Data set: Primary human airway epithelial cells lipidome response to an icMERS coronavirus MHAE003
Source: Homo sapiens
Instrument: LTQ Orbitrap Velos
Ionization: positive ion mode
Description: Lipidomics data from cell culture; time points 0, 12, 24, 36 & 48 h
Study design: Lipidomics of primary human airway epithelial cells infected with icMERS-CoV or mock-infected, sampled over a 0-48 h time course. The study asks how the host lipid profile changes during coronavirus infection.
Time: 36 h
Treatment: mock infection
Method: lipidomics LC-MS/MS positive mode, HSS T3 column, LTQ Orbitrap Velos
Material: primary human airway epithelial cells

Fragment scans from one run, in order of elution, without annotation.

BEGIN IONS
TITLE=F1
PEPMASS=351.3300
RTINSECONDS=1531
333.3247 100
293.2855 62
239.2206 31
315.3102 17
109.0862 11
123.0928 11
151.1623 11
309.2995 10
207.1973 7
191.1680 7
137.0661 6
305.3138 6
295.2228 5
225.1904 4
291.2891 4
334.2072 4
189.1636 4
95.1184 4
277.3037 4
111.1049 3
149.0778 3
179.1425 3
END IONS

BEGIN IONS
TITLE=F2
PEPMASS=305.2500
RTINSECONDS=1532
287.2719 100
175.1002 94
149.0653 52
179.1300 39
135.0240 30
217.2127 19
151.1162 18
189.1047 18
163.1146 17
203.1647 17
165.1794 16
231.2467 16
177.1133 11
207.1878 11
221.1740 9
123.1141 8
109.0993 7
137.1157 6
235.2048 6
191.1047 6
205.1729 5
249.1924 5
END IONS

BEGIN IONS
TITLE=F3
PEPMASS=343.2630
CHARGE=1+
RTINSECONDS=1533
217.0742 100
287.1486 62
325.2974 20
189.0608 13
326.3085 7
313.3372 4
283.3532 3
END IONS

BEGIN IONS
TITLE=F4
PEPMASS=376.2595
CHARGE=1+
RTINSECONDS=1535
358.3354 100
293.2606 31
302.2203 25
331.3995 24
357.4366 15
359.3626 15
127.0833 11
145.1144 11
318.0766 9
130.9422 9
236.2912 7
292.2650 7
109.1067 7
320.3844 6
113.0132 6
123.1337 6
291.2842 6
209.1703 6
235.2363 6
165.1045 5
344.3630 5
149.1225 4
END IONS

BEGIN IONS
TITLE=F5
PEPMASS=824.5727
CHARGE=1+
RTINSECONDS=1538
227.1839 100
807.6132 35
171.1355 21
487.3792 5
431.3289 4
806.5093 3
END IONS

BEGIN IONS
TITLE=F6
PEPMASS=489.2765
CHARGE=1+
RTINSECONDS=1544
433.2870 100
471.3754 25
415.2682 12
359.2058 6
END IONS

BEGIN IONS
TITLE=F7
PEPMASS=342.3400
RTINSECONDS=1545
324.3258 100
342.3364 38
312.3261 12
282.3157 6
END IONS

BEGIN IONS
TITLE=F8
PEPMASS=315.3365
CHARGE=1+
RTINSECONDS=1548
231.1743 100
297.2981 78
203.1430 29
217.1587 25
175.1116 23
189.1272 20
245.1897 11
259.2057 10
149.0597 10
135.0804 10
161.0960 9
95.0857 8
296.2953 6
149.0955 5
109.1007 5
97.1013 5
297.2213 3
123.1166 3
147.0803 3
111.1172 3
END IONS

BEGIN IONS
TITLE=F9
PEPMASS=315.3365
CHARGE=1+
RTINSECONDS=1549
231.1605 100
297.2717 62
296.2871 11
203.1275 9
231.7992 7
217.2268 6
259.1512 6
297.9431 4
189.1590 4
149.0910 3
END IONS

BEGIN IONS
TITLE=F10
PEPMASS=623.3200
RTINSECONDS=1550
566.3633 100
567.3525 83
565.3643 13
END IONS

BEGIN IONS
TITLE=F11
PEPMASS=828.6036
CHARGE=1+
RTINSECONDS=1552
227.1975 100
171.1155 17
811.6796 17
716.6871 11
669.4728 11
810.5955 9
359.3959 6
643.6855 5
303.3043 4
271.1933 4
741.7949 4
475.4155 3
309.3407 3
215.2154 3
END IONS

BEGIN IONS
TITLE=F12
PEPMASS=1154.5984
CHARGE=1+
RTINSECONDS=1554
1137.7233 100
1136.1754 42
1043.1857 24
893.5868 23
1069.7711 20
287.3528 17
372.7280 16
1077.4982 16
556.7036 15
401.3764 13
1119.7996 13
738.6227 12
1022.9493 12
753.7007 12
939.7502 11
1067.8512 11
307.3215 11
739.6443 10
785.5576 10
957.9829 9
1072.7336 8
737.5671 8
END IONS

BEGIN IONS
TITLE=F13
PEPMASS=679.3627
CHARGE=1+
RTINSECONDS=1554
184.0205 100
567.4666 32
661.5463 23
647.6912 12
662.5222 11
623.5397 8
621.4561 7
491.4106 6
558.6508 6
632.6520 6
566.5787 6
185.1066 6
660.5853 6
505.4742 5
574.6697 5
423.3286 4
604.6445 4
622.4412 4
619.5075 4
605.5572 4
END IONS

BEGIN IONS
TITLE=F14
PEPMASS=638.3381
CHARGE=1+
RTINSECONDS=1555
582.3599 100
581.3679 14
539.3513 11
620.6316 9
526.3514 4
580.5504 3
END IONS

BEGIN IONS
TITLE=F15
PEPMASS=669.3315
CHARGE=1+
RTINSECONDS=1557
613.2689 100
369.1823 67
669.3314 42
557.2062 33
181.0259 9
301.1562 8
313.1197 7
501.1431 4
245.0934 3
END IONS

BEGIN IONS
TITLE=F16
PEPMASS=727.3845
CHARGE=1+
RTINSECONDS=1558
669.3305 100
613.2684 72
543.4005 43
369.1827 23
544.4025 19
146.9821 10
184.0730 9
557.2059 7
667.3980 5
543.4980 4
457.8304 3
140.1433 3
END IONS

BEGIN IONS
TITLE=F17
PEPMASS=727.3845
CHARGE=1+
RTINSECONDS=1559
669.4713 100
668.8365 18
667.5333 17
709.5531 6
643.3885 4
END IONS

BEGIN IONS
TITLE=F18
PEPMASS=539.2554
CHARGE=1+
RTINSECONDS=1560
483.2541 100
521.4995 44
159.0319 39
231.0834 30
522.4423 27
253.1243 16
175.0111 12
283.2832 8
520.4857 6
131.0293 4
END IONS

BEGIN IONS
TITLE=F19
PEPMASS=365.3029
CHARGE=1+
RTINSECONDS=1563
347.3681 100
97.0496 17
329.3627 17
123.1385 14
309.3096 12
307.3043 11
348.3231 11
165.1801 8
243.2186 8
109.0975 7
137.1552 6
151.0852 6
267.3089 4
295.3424 4
221.1457 4
203.2410 4
281.2547 4
308.2834 4
211.1769 4
191.2176 3
249.2599 3
225.0266 3
END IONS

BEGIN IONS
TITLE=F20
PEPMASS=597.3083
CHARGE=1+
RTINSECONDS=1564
579.6144 100
578.6501 56
541.3138 34
539.5110 31
537.4847 29
523.5670 18
540.5806 17
341.3215 15
561.5280 15
580.5069 14
533.5901 13
534.6122 11
391.3781 11
485.4493 10
551.5239 10
498.9867 10
521.6119 10
565.4850 9
283.2951 8
509.6001 8
552.5086 7
553.5093 7
END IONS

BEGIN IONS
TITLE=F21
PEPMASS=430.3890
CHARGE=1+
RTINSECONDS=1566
312.2976 100
311.2946 32
END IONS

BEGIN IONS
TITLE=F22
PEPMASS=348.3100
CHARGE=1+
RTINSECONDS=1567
136.0615 100
330.2786 92
154.1199 70
233.1516 70
109.1013 70
123.1168 58
330.3145 57
165.0907 50
311.2624 44
298.2692 40
257.8331 39
90.8723 38
143.0540 31
END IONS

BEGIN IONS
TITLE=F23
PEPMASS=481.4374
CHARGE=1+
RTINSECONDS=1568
463.4619 100
425.3389 29
462.4444 25
445.4668 15
421.3884 13
464.3654 13
423.4170 12
435.4561 9
407.3976 8
449.4306 6
436.4614 5
424.3781 5
229.1676 5
422.4589 4
408.3504 4
379.3237 4
363.4370 4
368.4228 4
448.4626 4
397.4028 4
433.5292 3
437.4076 3
END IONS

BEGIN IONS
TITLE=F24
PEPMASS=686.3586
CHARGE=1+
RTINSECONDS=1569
574.5143 100
626.6305 58
668.6295 20
514.4851 11
573.7599 10
431.1618 8
669.6353 7
489.4579 7
284.2823 6
651.6608 6
283.2788 6
627.3928 5
667.6870 4
429.2366 4
515.4423 4
532.5051 4
430.2275 3
END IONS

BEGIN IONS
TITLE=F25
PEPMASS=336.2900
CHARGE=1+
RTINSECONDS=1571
318.3186 100
319.2967 70
295.2119 17
194.2036 12
291.2894 12
301.2893 10
278.3359 9
210.2562 8
234.2586 8
181.1523 8
308.3642 7
192.2437 7
150.1858 7
264.3047 6
124.0614 6
178.1735 6
266.3051 6
224.1674 6
209.2444 6
276.0799 5
236.2049 5
162.1407 5
END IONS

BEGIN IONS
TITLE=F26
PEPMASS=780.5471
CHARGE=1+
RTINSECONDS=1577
227.1846 100
763.6229 45
171.0896 39
721.5278 26
706.7913 9
762.7811 8
311.3064 6
487.3757 6
597.5739 5
431.2974 5
667.5342 4
END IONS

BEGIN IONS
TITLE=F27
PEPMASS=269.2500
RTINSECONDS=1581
251.1913 100
233.2730 25
252.1349 10
213.1673 9
209.1937 9
210.1141 7
211.2264 5
241.2087 4
227.1602 4
137.0766 4
111.0596 3
199.1757 3
237.1485 3
END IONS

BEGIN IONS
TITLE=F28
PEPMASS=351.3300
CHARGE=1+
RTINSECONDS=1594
333.3371 100
293.3055 85
315.3315 14
123.0571 10
151.0909 9
295.2260 8
207.1851 7
291.2519 7
231.2438 7
137.0421 6
305.2863 5
111.0933 4
179.1040 4
334.2805 4
267.2483 4
239.2368 4
189.1894 4
197.1687 4
191.1739 4
249.2883 3
95.1200 3
275.3035 3
END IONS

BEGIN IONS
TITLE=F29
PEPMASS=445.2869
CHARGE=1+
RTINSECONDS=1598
389.2240 100
445.2867 48
333.1609 4
END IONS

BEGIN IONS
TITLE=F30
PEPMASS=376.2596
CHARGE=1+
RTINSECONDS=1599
358.3487 100
293.2065 28
357.4060 20
302.2438 18
267.2674 13
359.3939 11
331.2482 10
320.3528 8
319.3297 7
340.4102 6
313.2372 6
109.1437 4
218.1738 4
163.0877 4
182.2302 4
318.3652 4
253.2236 4
295.3225 4
207.1761 3
294.3361 3
193.1534 3
317.2950 3
END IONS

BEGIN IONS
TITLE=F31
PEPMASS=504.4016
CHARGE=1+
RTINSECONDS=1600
476.4881 100
392.3592 73
377.2539 38
321.3083 31
378.2303 31
487.4151 30
486.4984 22
364.3568 14
459.3862 13
138.0976 12
391.3940 12
444.4644 11
485.5532 9
251.0604 7
361.3498 7
445.4797 4
461.4575 4
469.3859 4
441.3679 3
448.4469 3
472.4413 3
347.3331 3
END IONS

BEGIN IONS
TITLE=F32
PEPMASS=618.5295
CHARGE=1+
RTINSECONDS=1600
394.2794 100
618.5307 57
506.4052 43
240.1566 7
END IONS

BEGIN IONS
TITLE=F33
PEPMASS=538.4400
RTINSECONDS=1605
426.3333 100
521.2817 99
491.5114 59
520.4898 48
505.1165 28
493.5430 12
417.4495 10
283.0788 9
475.3374 9
314.1693 8
478.5221 8
280.9611 7
379.4042 6
408.2524 5
503.4684 4
377.3986 4
519.5734 4
480.4348 4
282.0781 4
464.3610 4
492.5372 4
427.3462 3
END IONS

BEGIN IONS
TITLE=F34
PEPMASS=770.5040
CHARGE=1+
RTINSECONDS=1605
376.2592 100
466.2696 84
770.5048 36
483.2957 33
567.3535 32
549.3428 21
465.2849 18
382.2122 15
293.1857 12
668.4373 10
686.4486 10
383.1960 9
184.0732 7
484.2797 5
365.1857 4
275.1754 4
399.2385 4
END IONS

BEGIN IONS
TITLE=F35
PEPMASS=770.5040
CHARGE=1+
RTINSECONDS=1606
466.3473 100
567.4595 90
668.4774 85
376.2836 72
549.4030 20
465.3950 13
752.4789 11
629.6877 5
483.3053 4
293.2793 4
711.6295 4
710.7223 3
669.4701 3
658.6405 3
383.2857 3
END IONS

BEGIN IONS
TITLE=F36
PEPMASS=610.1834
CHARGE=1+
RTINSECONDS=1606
285.0093 100
355.0695 98
221.0840 53
299.0613 49
149.0447 40
239.0945 31
281.0510 26
400.9839 22
418.9947 18
344.9759 17
167.0552 15
415.0358 9
225.0427 8
268.9783 5
266.9991 4
END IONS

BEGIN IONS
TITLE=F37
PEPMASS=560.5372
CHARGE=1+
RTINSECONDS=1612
448.4585 100
421.4456 63
542.4852 9
336.3042 8
140.0878 7
543.4549 5
449.4594 4
447.5433 3
END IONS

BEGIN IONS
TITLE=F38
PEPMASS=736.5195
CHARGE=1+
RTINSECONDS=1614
227.1920 100
719.4812 73
171.0852 40
654.4740 4
431.3954 3
END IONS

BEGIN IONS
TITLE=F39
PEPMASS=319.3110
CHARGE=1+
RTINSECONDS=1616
301.3179 100
273.2233 22
151.0690 18
249.1407 15
135.0672 13
193.1247 12
148.9774 10
217.2156 10
300.2971 8
179.2267 8
245.1888 8
123.0984 8
263.2148 8
163.1090 8
137.1631 7
150.1077 7
221.2107 7
235.2546 7
207.2646 6
261.3292 6
189.1588 6
109.0930 6
END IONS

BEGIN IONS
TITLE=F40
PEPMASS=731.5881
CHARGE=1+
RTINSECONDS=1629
731.5909 100
619.4658 98
533.4052 48
577.4672 22
465.3423 18
645.5289 14
184.0734 8
546.4129 4
466.3497 3
516.4028 3
98.0965 3
END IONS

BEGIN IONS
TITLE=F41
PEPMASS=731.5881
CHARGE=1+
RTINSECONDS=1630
619.5641 100
533.4918 13
645.6318 12
618.7357 6
577.5750 4
466.4334 4
578.6002 4
620.5323 3
END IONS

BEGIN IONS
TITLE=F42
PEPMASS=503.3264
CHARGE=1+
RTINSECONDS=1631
251.0466 100
377.1873 14
429.2545 6
140.1432 6
309.2784 5
390.3330 3
END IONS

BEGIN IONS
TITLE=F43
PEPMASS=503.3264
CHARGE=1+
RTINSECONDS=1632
377.2487 100
251.0959 14
309.3205 13
485.4381 13
390.3923 4
447.3302 3
END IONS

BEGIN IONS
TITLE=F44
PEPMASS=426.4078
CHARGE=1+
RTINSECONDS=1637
408.4045 100
409.3337 48
370.2466 38
381.3179 19
391.3998 12
363.3410 10
368.3471 10
369.2881 9
366.2509 8
407.4642 7
380.4169 7
352.3869 6
338.3733 5
390.3525 4
392.4602 4
382.3265 4
310.3386 4
328.2383 3
298.2883 3
350.3848 3
342.3143 3
END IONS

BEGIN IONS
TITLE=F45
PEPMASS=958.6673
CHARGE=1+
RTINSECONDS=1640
941.7777 100
311.3159 57
941.0459 11
942.5977 5
311.9868 4
END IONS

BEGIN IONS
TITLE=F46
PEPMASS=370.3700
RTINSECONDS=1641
342.3636 100
352.3569 16
341.3607 11
340.3563 8
END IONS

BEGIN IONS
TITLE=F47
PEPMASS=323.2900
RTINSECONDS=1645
305.3424 100
287.3367 25
267.2470 14
265.3086 12
123.1034 11
165.1978 10
179.1942 9
151.1440 9
293.3497 9
239.1988 8
183.1194 8
247.2849 7
109.1478 7
221.2205 6
155.1283 6
211.1975 6
95.1022 6
125.0512 6
197.2367 6
295.3539 6
249.2928 5
279.3122 5
END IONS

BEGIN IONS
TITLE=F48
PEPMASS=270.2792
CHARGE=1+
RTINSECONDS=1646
228.2512 100
253.2427 23
123.0202 4
210.1539 4
210.8888 4
235.1024 3
170.1839 3
137.1209 3
143.1088 3
END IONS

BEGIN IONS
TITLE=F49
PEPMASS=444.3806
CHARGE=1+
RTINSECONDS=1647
311.2945 100
END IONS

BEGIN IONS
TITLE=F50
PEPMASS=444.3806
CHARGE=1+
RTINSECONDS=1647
311.3393 100
426.4573 22
427.3472 8
388.2935 5
372.3481 3
399.3903 3
END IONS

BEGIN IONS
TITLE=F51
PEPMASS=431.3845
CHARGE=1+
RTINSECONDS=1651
244.1078 100
173.1131 26
413.3377 22
228.1732 17
209.1367 12
312.2978 12
163.1335 11
245.0723 10
311.3322 8
191.1446 8
226.2438 7
149.0993 6
131.0592 5
198.1878 4
375.2847 4
272.3296 4
386.3490 4
95.0783 4
107.0936 3
181.1960 3
208.1434 3
END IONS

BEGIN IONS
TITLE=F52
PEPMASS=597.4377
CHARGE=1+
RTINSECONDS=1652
580.4835 100
579.4216 34
541.3915 12
284.2304 8
283.2191 7
552.5654 6
537.4952 5
509.5865 5
572.7364 4
523.5215 4
495.5318 4
534.5374 4
539.6306 4
521.6238 3
403.3678 3
553.3669 3
END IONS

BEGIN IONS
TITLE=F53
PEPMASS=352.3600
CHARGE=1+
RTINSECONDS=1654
240.2504 100
268.2658 96
254.2940 92
282.2893 90
212.1914 83
296.3380 68
198.2018 64
334.3809 47
184.1653 46
142.0998 28
170.1518 27
156.1618 21
111.1245 18
310.3446 13
125.1441 11
335.3504 10
268.8796 7
320.3133 7
139.0497 6
316.3665 5
241.1410 5
283.0876 5
END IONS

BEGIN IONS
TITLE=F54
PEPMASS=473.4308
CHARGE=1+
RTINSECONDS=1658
455.4160 100
417.2397 90
473.4292 43
456.4184 35
244.0852 21
413.3301 18
415.3819 13
437.4137 9
428.3683 9
427.4626 7
410.4708 7
361.3259 6
418.2061 6
351.3219 6
347.2344 6
403.3264 6
226.1724 5
399.4276 5
123.1207 5
445.3654 5
191.1946 5
149.1453 5
END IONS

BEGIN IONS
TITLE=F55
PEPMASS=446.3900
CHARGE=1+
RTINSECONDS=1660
428.4233 100
429.3225 70
312.3209 42
430.1746 25
390.2819 24
311.3004 18
313.3843 17
427.4565 16
410.3962 13
389.3149 11
346.3152 10
383.2847 9
373.2312 8
303.3230 8
388.4227 8
320.3331 8
401.4103 8
400.4451 8
418.4562 7
365.2552 6
411.3726 6
361.3448 6
END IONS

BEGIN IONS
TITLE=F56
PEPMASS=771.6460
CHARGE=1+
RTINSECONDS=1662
184.0732 100
363.1714 74
615.3070 38
307.1111 15
419.2330 13
209.1535 12
631.4907 10
140.1431 9
671.3741 8
559.2430 8
197.0776 5
321.7915 5
100.1128 5
545.5660 4
575.3505 4
256.1120 4
138.1268 4
END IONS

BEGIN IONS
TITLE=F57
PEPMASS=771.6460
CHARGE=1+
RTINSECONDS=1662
727.5044 100
671.4619 77
631.6418 40
754.7400 39
661.6704 30
660.7616 30
729.7069 16
184.1504 11
686.7625 11
755.6595 10
728.6803 9
619.6713 8
713.6848 6
632.6902 6
714.6823 6
758.8007 6
672.8500 6
673.9301 5
711.5699 5
491.5228 5
585.4938 5
615.6267 5
END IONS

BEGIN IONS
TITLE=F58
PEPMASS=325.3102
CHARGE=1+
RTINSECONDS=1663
123.1168 100
325.3060 95
109.1011 90
95.0855 89
97.1012 57
129.0909 49
121.1011 48
137.1323 47
111.1168 41
111.0804 38
149.1323 35
135.1167 32
99.0805 26
107.0855 25
139.1116 24
151.1480 24
157.1221 23
163.1480 21
293.2943 17
125.0961 15
135.0800 15
307.2972 14
END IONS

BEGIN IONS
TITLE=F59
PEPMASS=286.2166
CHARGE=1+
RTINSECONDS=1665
226.1662 100
244.2875 36
268.1741 10
269.1450 9
227.1581 4
END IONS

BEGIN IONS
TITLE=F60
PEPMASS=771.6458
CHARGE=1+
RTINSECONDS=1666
753.6731 100
659.6274 69
754.7260 46
711.6279 37
630.7095 26
699.7455 21
739.6602 17
629.9414 16
728.7048 16
692.8335 16
686.2113 15
713.5853 15
736.0712 14
726.6489 12
674.5367 12
519.3943 12
399.2716 12
673.6229 11
738.4448 11
565.6427 11
482.5077 11
632.6812 11
END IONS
